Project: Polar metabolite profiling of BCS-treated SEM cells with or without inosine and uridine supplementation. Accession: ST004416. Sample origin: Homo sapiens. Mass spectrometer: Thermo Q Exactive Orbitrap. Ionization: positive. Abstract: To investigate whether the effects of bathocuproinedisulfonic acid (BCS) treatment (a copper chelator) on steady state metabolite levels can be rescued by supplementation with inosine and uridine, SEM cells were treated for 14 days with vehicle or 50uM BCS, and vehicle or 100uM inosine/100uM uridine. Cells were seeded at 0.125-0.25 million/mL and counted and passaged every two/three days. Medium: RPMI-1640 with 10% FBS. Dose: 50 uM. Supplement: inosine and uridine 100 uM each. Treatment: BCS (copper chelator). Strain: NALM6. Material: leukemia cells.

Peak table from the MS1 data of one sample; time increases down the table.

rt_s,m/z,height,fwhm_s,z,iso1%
346,428.083,4.7e5,6,-,-
346,275.087,2.9e5,25,-,-
346,240.050,2.3e5,17,-,-
346,118.083,1.5e5,8,-,-
346,130.061,1.4e5,67,-,-
346,546.031,1.2e5,15,-,-
346,118.052,1.2e5,18,-,-
346,172.116,9.3e4,21,-,-
346,274.274,8.8e4,15,-,-
346,432.280,7.8e4,16,-,-
346,123.103,6.8e4,7,-,-
347,436.931,2.3e5,48,-,-
348,241.154,1.1e6,27,-,-
348,123.096,3.1e5,20,-,-
348,514.058,1.8e5,14,-,-
348,260.076,1.3e5,29,-,-
348,433.331,1.0e5,14,-,-
348,403.118,8.2e4,13,-,-
348,796.540,8.1e4,10,-,-
350,134.117,2.3e5,21,-,-
350,90.547,1.8e5,30,-,-
350,297.134,1.4e5,80,-,-
350,753.559,8.3e4,10,-,-
351,173.165,3.6e5,13,-,-
351,188.128,1.1e5,51,-,-
351,520.384,9.8e4,15,-,-
352,116.065,6.3e5,13,-,-
352,158.092,1.1e5,20,-,-
353,132.138,5.2e5,10,-,-
353,116.063,3.3e5,16,-,-
353,203.175,8.9e4,8,-,-
353,830.456,7.6e4,7,-,-
354,242.124,1.0e6,25,1,10
354,136.022,2.6e5,180,-,-
354,393.150,1.8e5,18,-,-
354,368.264,1.4e5,75,-,-
354,577.413,1.3e5,71,-,-
354,84.620,8.3e4,16,-,-
354,447.346,8.2e4,8,-,-
355,128.143,4.6e5,12,-,-
355,242.222,2.6e5,15,-,-
355,242.158,1.6e5,22,-,-
355,247.087,1.4e5,23,-,-
355,120.044,1.1e5,20,-,-
355,630.047,9.7e4,14,-,-
356,116.036,1.1e6,9,-,-
356,708.487,1.7e5,172,-,-
356,261.130,1.5e5,58,-,-
356,128.107,1.1e5,48,-,-
356,186.124,1.0e5,25,-,-
356,702.536,9.6e4,15,-,-
356,144.102,9.2e4,15,-,-
358,778.514,3.5e5,25,-,-
358,570.457,1.5e5,98,-,-
358,290.268,1.3e5,66,-,-
358,614.482,1.2e5,36,-,-
358,451.936,1.2e5,30,-,-
358,766.533,1.1e5,9,-,-
358,125.090,8.7e4,18,-,-
358,600.467,6.9e4,10,-,-
358,343.187,5.9e4,14,-,-
359,118.122,2.7e5,6,-,-
359,469.399,1.8e5,15,-,-
359,854.884,1.7e5,10,-,-
359,506.347,1.6e5,15,-,-
359,302.243,1.2e5,42,-,-
359,420.968,1.1e5,23,-,-
359,533.388,1.1e5,39,-,-
359,388.253,1.0e5,29,-,-
359,432.280,8.7e4,17,-,-
359,242.211,7.7e4,13,-,-
360,836.913,1.0e6,22,1,43
360,157.170,5.7e5,13,-,-
360,116.077,5.1e5,22,-,-
360,512.042,2.4e5,22,-,-
360,200.184,1.2e5,31,-,-
360,166.122,1.2e5,14,-,-
360,281.140,1.2e5,8,-,-
360,858.894,1.0e5,12,-,-
360,228.232,9.2e4,8,-,-
360,152.047,8.8e4,10,-,-
360,290.240,7.8e4,7,-,-
360,150.112,7.7e4,9,-,-
360,381.171,7.1e4,10,-,-
361,544.015,6.1e5,14,1,27
361,121.081,5.9e5,28,-,-
361,501.389,4.0e5,32,-,-
361,852.887,2.5e5,30,-,-
361,172.152,2.0e5,196,-,-
361,343.258,1.7e5,57,-,-
361,159.149,1.5e5,13,-,-
361,413.021,1.4e5,35,-,-
361,334.160,1.4e5,13,-,-
361,416.012,1.2e5,13,-,-
361,452.929,1.0e5,17,-,-
361,456.917,1.0e5,9,-,-
361,371.315,8.6e4,10,-,-
361,534.025,8.1e4,7,-,-
361,326.253,7.0e4,12,-,-
362,117.067,9.8e5,28,-,-
